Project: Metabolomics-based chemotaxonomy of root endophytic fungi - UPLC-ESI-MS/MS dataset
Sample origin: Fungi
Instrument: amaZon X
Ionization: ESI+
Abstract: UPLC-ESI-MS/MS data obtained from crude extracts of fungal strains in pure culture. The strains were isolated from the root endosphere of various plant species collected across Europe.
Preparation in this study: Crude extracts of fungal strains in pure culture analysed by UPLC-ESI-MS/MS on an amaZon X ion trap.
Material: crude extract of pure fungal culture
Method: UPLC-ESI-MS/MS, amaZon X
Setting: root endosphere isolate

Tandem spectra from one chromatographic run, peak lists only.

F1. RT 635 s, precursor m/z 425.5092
1) (173.044, 6)
2) (201.122, 6)
3) (243.107, 10)
4) (261.124, 8)
5) (265.093, 8)
6) (267.100, 10)
7) (282.200, 11)
8) (283.137, 18)
9) (285.164, 14)
10) (301.213, 7)
11) (323.151, 7)
12) (325.196, 9)
13) (337.114, 8)
14) (365.183, 6)
15) (379.168, 8)
16) (389.221, 27)
17) (390.241, 6)
18) (395.307, 7)
19) (406.202, 29)
20) (407.273, 100)
21) (408.247, 23)
22) (409.144, 6)

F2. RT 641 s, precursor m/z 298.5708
1) (109.012, 2)
2) (121.080, 2)
3) (137.130, 4)
4) (159.079, 2)
5) (179.126, 4)
6) (191.055, 4)
7) (195.050, 3)
8) (209.044, 5)
9) (223.140, 2)
10) (227.153, 2)
11) (243.148, 7)
12) (244.183, 4)
13) (261.194, 15)
14) (279.174, 100)
15) (280.215, 16)
16) (281.163, 3)

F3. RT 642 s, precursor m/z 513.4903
1) (167.041, 9)
2) (245.051, 5)
3) (303.210, 2)
4) (323.203, 8)
5) (325.225, 48)
6) (326.165, 16)
7) (327.214, 7)
8) (341.172, 4)
9) (350.098, 8)
10) (351.166, 8)
11) (369.153, 54)
12) (370.189, 16)
13) (371.184, 3)
14) (373.183, 7)
15) (423.179, 3)
16) (425.352, 3)
17) (469.329, 2)
18) (493.959, 3)
19) (494.247, 3)
20) (495.198, 100)
21) (496.243, 26)
22) (497.314, 3)

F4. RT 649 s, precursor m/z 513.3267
1) (167.075, 8)
2) (256.135, 6)
3) (258.150, 22)
4) (325.197, 48)
5) (326.195, 12)
6) (341.369, 13)
7) (369.192, 46)
8) (370.221, 10)
9) (378.294, 9)
10) (384.296, 15)
11) (387.210, 13)
12) (453.211, 11)
13) (467.245, 15)
14) (469.240, 7)
15) (471.124, 6)
16) (479.198, 9)
17) (487.228, 6)
18) (493.344, 18)
19) (494.227, 20)
20) (495.251, 100)
21) (496.284, 54)
22) (497.390, 13)

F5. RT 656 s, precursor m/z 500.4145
1) (236.111, 8)
2) (244.164, 6)
3) (355.160, 4)
4) (419.238, 10)
5) (420.310, 3)
6) (421.197, 6)
7) (422.279, 3)
8) (438.316, 3)
9) (453.125, 2)
10) (467.273, 3)
11) (468.305, 2)
12) (469.265, 3)
13) (480.412, 14)
14) (481.291, 16)
15) (482.344, 100)
16) (483.333, 28)
17) (484.413, 2)

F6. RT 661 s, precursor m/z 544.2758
1) (175.104, 13)
2) (233.121, 4)
3) (251.186, 4)
4) (257.178, 4)
5) (323.194, 7)
6) (377.307, 100)
7) (378.334, 25)
8) (393.317, 17)
9) (394.239, 5)
10) (409.199, 4)
11) (411.391, 8)
12) (412.130, 7)
13) (463.179, 12)
14) (465.234, 6)
15) (481.168, 4)
16) (483.228, 4)
17) (490.298, 4)
18) (497.034, 5)
19) (510.178, 4)
20) (525.192, 10)
21) (526.311, 9)
22) (529.383, 5)

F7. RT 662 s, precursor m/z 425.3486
1) (173.115, 12)
2) (209.141, 10)
3) (215.088, 9)
4) (239.094, 9)
5) (255.113, 13)
6) (265.132, 10)
7) (281.151, 14)
8) (283.141, 39)
9) (285.173, 22)
10) (299.144, 10)
11) (301.138, 25)
12) (309.107, 8)
13) (325.176, 7)
14) (379.240, 20)
15) (380.219, 7)
16) (389.217, 19)
17) (390.214, 9)
18) (391.202, 8)
19) (405.244, 24)
20) (406.252, 30)
21) (407.245, 100)
22) (408.285, 24)

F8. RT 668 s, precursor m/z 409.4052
1) (143.051, 11)
2) (162.094, 12)
3) (171.065, 75)
4) (173.092, 21)
5) (175.095, 18)
6) (190.088, 21)
7) (199.094, 10)
8) (229.171, 9)
9) (233.285, 10)
10) (247.069, 10)
11) (265.203, 12)
12) (267.183, 20)
13) (283.169, 41)
14) (285.157, 12)
15) (303.139, 9)
16) (307.172, 13)
17) (321.227, 11)
18) (363.218, 9)
19) (373.258, 9)
20) (381.254, 43)
21) (391.254, 100)
22) (392.242, 30)

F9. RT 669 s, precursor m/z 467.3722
1) (199.084, 24)
2) (254.998, 25)
3) (311.091, 40)
4) (324.018, 25)
5) (329.173, 21)
6) (339.166, 21)
7) (350.060, 23)
8) (353.241, 19)
9) (365.241, 22)
10) (389.167, 52)
11) (407.331, 55)
12) (408.256, 21)
13) (423.235, 18)
14) (426.111, 93)
15) (427.178, 28)
16) (438.262, 20)
17) (447.654, 24)
18) (448.127, 70)
19) (448.428, 33)
20) (449.307, 100)
21) (450.148, 74)
22) (451.158, 65)

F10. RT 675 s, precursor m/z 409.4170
1) (162.035, 30)
2) (171.071, 11)
3) (175.124, 26)
4) (187.058, 15)
5) (189.065, 15)
6) (190.050, 34)
7) (191.131, 13)
8) (215.242, 11)
9) (267.131, 43)
10) (283.185, 100)
11) (285.103, 18)
12) (302.240, 13)
13) (307.158, 23)
14) (339.167, 13)
15) (349.227, 12)
16) (363.315, 25)
17) (364.235, 15)
18) (373.253, 20)
19) (381.269, 28)
20) (390.302, 45)
21) (391.274, 83)
22) (392.245, 53)

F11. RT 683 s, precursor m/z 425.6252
1) (173.145, 6)
2) (225.147, 5)
3) (227.165, 5)
4) (255.238, 5)
5) (265.146, 9)
6) (281.098, 6)
7) (283.183, 12)
8) (301.200, 10)
9) (315.137, 6)
10) (325.220, 5)
11) (337.198, 6)
12) (355.172, 11)
13) (365.187, 13)
14) (369.266, 7)
15) (379.258, 15)
16) (380.254, 7)
17) (389.252, 19)
18) (397.319, 5)
19) (406.274, 13)
20) (407.256, 100)
21) (408.286, 30)
22) (409.278, 7)

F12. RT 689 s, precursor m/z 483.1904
1) (283.098, 21)
2) (325.183, 24)
3) (327.150, 14)
4) (355.278, 26)
5) (389.194, 13)
6) (395.223, 27)
7) (409.208, 15)
8) (422.368, 14)
9) (423.232, 100)
10) (424.222, 13)
11) (435.199, 14)
12) (437.243, 40)
13) (438.198, 13)
14) (439.331, 19)
15) (441.058, 13)
16) (448.347, 20)
17) (449.285, 13)
18) (451.365, 20)
19) (463.225, 80)
20) (464.228, 42)
21) (465.286, 99)
22) (466.280, 72)

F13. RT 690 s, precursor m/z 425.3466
1) (255.044, 8)
2) (265.119, 13)
3) (281.202, 8)
4) (283.147, 21)
5) (297.152, 8)
6) (299.121, 14)
7) (301.158, 12)
8) (309.166, 7)
9) (337.161, 7)
10) (342.047, 7)
11) (353.152, 7)
12) (361.227, 7)
13) (366.238, 7)
14) (370.082, 11)
15) (379.299, 22)
16) (389.261, 17)
17) (391.299, 8)
18) (405.205, 15)
19) (406.265, 32)
20) (407.247, 100)
21) (408.248, 37)
22) (409.316, 7)

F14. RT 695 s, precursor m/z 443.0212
1) (161.120, 8)
2) (255.118, 9)
3) (261.136, 8)
4) (283.134, 22)
5) (299.213, 10)
6) (301.166, 39)
7) (313.233, 8)
8) (315.228, 8)
9) (327.197, 7)
10) (355.221, 8)
11) (379.340, 12)
12) (381.291, 8)
13) (395.240, 22)
14) (397.263, 31)
15) (398.309, 9)
16) (407.223, 32)
17) (408.224, 7)
18) (409.237, 10)
19) (423.270, 52)
20) (424.340, 20)
21) (425.278, 100)
22) (426.272, 26)

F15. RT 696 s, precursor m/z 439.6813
1) (269.175, 2)
2) (315.089, 2)
3) (393.264, 100)
4) (394.255, 28)
5) (395.279, 6)
6) (421.292, 10)
7) (422.251, 5)
8) (423.304, 5)

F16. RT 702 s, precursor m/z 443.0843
1) (165.067, 18)
2) (186.123, 12)
3) (249.071, 11)
4) (253.160, 9)
5) (261.128, 14)
6) (281.212, 10)
7) (299.104, 9)
8) (301.126, 14)
9) (317.117, 18)
10) (341.172, 13)
11) (353.137, 13)
12) (395.227, 19)
13) (396.232, 13)
14) (397.261, 18)
15) (405.293, 19)
16) (406.186, 12)
17) (407.236, 24)
18) (409.241, 57)
19) (423.254, 93)
20) (424.275, 91)
21) (425.273, 100)
22) (426.296, 27)

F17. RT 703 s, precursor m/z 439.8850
1) (186.186, 92)
2) (239.112, 18)
3) (243.073, 11)
4) (265.134, 11)
5) (269.169, 12)
6) (280.191, 20)
7) (281.134, 11)
8) (298.278, 17)
9) (299.160, 21)
10) (315.179, 14)
11) (323.173, 21)
12) (341.130, 11)
13) (383.245, 12)
14) (393.268, 87)
15) (394.303, 22)
16) (395.268, 17)
17) (405.215, 12)
18) (420.285, 25)
19) (421.267, 100)
20) (422.219, 70)
21) (422.348, 12)
22) (423.258, 64)

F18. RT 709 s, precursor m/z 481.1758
1) (283.126, 3)
2) (318.025, 2)
3) (353.141, 6)
4) (354.236, 3)
5) (355.181, 100)
6) (356.175, 19)
7) (371.168, 27)
8) (372.208, 7)
9) (461.239, 4)
10) (463.294, 7)
11) (464.165, 3)
12) (465.264, 4)

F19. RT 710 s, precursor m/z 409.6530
1) (173.071, 8)
2) (190.030, 11)
3) (211.136, 5)
4) (213.163, 5)
5) (225.167, 6)
6) (249.133, 9)
7) (265.151, 7)
8) (267.149, 100)
9) (268.139, 39)
10) (269.107, 13)
11) (283.177, 22)
12) (284.030, 5)
13) (285.125, 15)
14) (321.202, 7)
15) (334.112, 8)
16) (335.112, 6)
17) (339.175, 4)
18) (367.248, 4)
19) (373.226, 8)
20) (381.300, 6)
21) (391.242, 38)
22) (392.252, 9)

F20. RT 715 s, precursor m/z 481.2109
1) (283.153, 6)
2) (353.219, 55)
3) (354.185, 12)
4) (355.213, 100)
5) (356.149, 23)
6) (357.192, 11)
7) (371.190, 18)
8) (379.282, 6)
9) (381.228, 5)
10) (421.310, 6)
11) (423.358, 6)
12) (437.204, 8)
13) (450.248, 5)
14) (451.076, 4)
15) (451.314, 5)
16) (456.854, 4)
17) (461.300, 17)
18) (462.229, 17)
19) (463.292, 14)
20) (464.348, 12)
21) (465.331, 58)
22) (479.364, 4)

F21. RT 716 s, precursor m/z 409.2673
1) (190.069, 23)
2) (215.113, 27)
3) (243.171, 15)
4) (265.155, 15)
5) (267.129, 85)
6) (268.146, 28)
7) (283.159, 88)
8) (285.151, 19)
9) (295.119, 19)
10) (299.192, 15)
11) (307.257, 16)
12) (321.219, 21)
13) (337.150, 16)
14) (339.221, 17)
15) (363.264, 17)
16) (379.269, 100)
17) (380.254, 31)
18) (381.303, 30)
19) (389.246, 68)
20) (390.208, 27)
21) (391.268, 80)
22) (392.240, 20)

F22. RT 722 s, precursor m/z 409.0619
1) (171.061, 33)
2) (173.125, 25)
3) (183.059, 12)
4) (187.123, 12)
5) (190.091, 12)
6) (197.135, 15)
7) (213.089, 16)
8) (263.197, 11)
9) (265.086, 47)
10) (266.165, 16)
11) (267.149, 80)
12) (268.129, 11)
13) (281.131, 13)
14) (283.179, 38)
15) (289.143, 13)
16) (307.152, 18)
17) (321.163, 26)
18) (373.201, 20)
19) (381.272, 12)
20) (389.259, 17)
21) (391.278, 100)
22) (392.286, 30)

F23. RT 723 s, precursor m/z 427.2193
1) (142.149, 5)
2) (170.078, 19)
3) (255.105, 5)
4) (267.130, 11)
5) (283.134, 18)
6) (284.122, 5)
7) (285.137, 15)
8) (299.219, 5)
9) (301.113, 5)
10) (303.210, 6)
11) (311.194, 7)
12) (327.287, 4)
13) (339.162, 5)
14) (365.208, 10)
15) (381.241, 16)
16) (389.271, 4)
17) (391.267, 13)
18) (395.231, 6)
19) (407.277, 36)
20) (408.244, 17)
21) (409.254, 100)
22) (410.235, 23)

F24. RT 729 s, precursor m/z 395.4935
1) (199.107, 5)
2) (227.161, 5)
3) (251.192, 22)
4) (252.180, 6)
5) (253.197, 7)
6) (269.215, 35)
7) (270.203, 7)
8) (271.154, 8)
9) (283.208, 8)
10) (293.214, 35)
11) (294.261, 6)
12) (297.177, 5)
13) (307.225, 16)
14) (308.172, 6)
15) (311.227, 100)
16) (312.244, 16)
17) (325.229, 21)
18) (335.259, 9)
19) (337.316, 6)
20) (376.255, 5)
21) (377.273, 76)
22) (378.302, 24)

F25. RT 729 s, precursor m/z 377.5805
1) (129.052, 14)
2) (142.069, 17)
3) (143.098, 11)
4) (157.108, 100)
5) (159.085, 82)
6) (160.137, 10)
7) (171.113, 95)
8) (172.085, 27)
9) (183.077, 19)
10) (185.108, 17)
11) (195.081, 15)
12) (197.085, 49)
13) (199.064, 11)
14) (211.162, 16)
15) (213.132, 11)
16) (237.082, 14)
17) (251.175, 47)
18) (252.173, 10)
19) (253.182, 69)
20) (283.173, 11)
21) (293.199, 40)
22) (307.201, 13)

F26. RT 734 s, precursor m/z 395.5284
1) (185.118, 7)
2) (223.102, 9)
3) (237.120, 9)
4) (251.140, 14)
5) (253.192, 20)
6) (255.120, 8)
7) (265.135, 8)
8) (269.139, 40)
9) (270.219, 13)
10) (271.154, 9)
11) (279.150, 8)
12) (283.180, 17)
13) (293.223, 40)
14) (297.324, 7)
15) (307.292, 20)
16) (308.203, 8)
17) (311.181, 83)
18) (312.248, 22)
19) (325.229, 13)
20) (335.237, 10)
21) (377.272, 100)
22) (378.315, 19)

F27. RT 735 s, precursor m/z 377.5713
1) (157.094, 41)
2) (159.052, 38)
3) (171.094, 79)
4) (183.113, 19)
5) (185.133, 16)
6) (197.146, 39)
7) (199.126, 17)
8) (209.126, 20)
9) (211.106, 18)
10) (223.126, 10)
11) (225.144, 13)
12) (251.144, 83)
13) (252.134, 25)
14) (253.162, 52)
15) (283.174, 23)
16) (293.185, 100)
17) (294.162, 19)
18) (307.246, 30)
19) (308.188, 15)
20) (346.290, 50)
21) (347.278, 13)
22) (364.147, 10)

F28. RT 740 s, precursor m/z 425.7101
1) (231.119, 10)
2) (255.117, 7)
3) (267.149, 7)
4) (283.146, 18)
5) (284.074, 6)
6) (285.143, 31)
7) (299.086, 6)
8) (301.158, 23)
9) (302.123, 10)
10) (311.202, 9)
11) (315.169, 8)
12) (327.228, 10)
13) (355.205, 7)
14) (379.284, 6)
15) (381.330, 9)
16) (389.218, 9)
17) (391.267, 14)
18) (397.218, 6)
19) (406.235, 5)
20) (407.263, 100)
21) (408.242, 28)
22) (409.261, 16)

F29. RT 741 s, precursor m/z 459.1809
1) (315.202, 100)
2) (316.200, 20)
3) (333.213, 44)
4) (333.710, 3)
5) (334.178, 6)

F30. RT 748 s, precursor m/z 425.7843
1) (168.172, 20)
2) (186.955, 9)
3) (189.091, 16)
4) (225.276, 8)
5) (255.131, 11)
6) (281.105, 8)
7) (283.138, 23)
8) (285.127, 9)
9) (298.214, 8)
10) (299.146, 9)
11) (301.112, 11)
12) (313.376, 8)
13) (315.199, 8)
14) (325.234, 10)
15) (336.163, 9)
16) (381.256, 10)
17) (391.297, 13)
18) (393.245, 13)
19) (406.293, 25)
20) (407.235, 100)
21) (408.233, 43)
22) (409.287, 38)
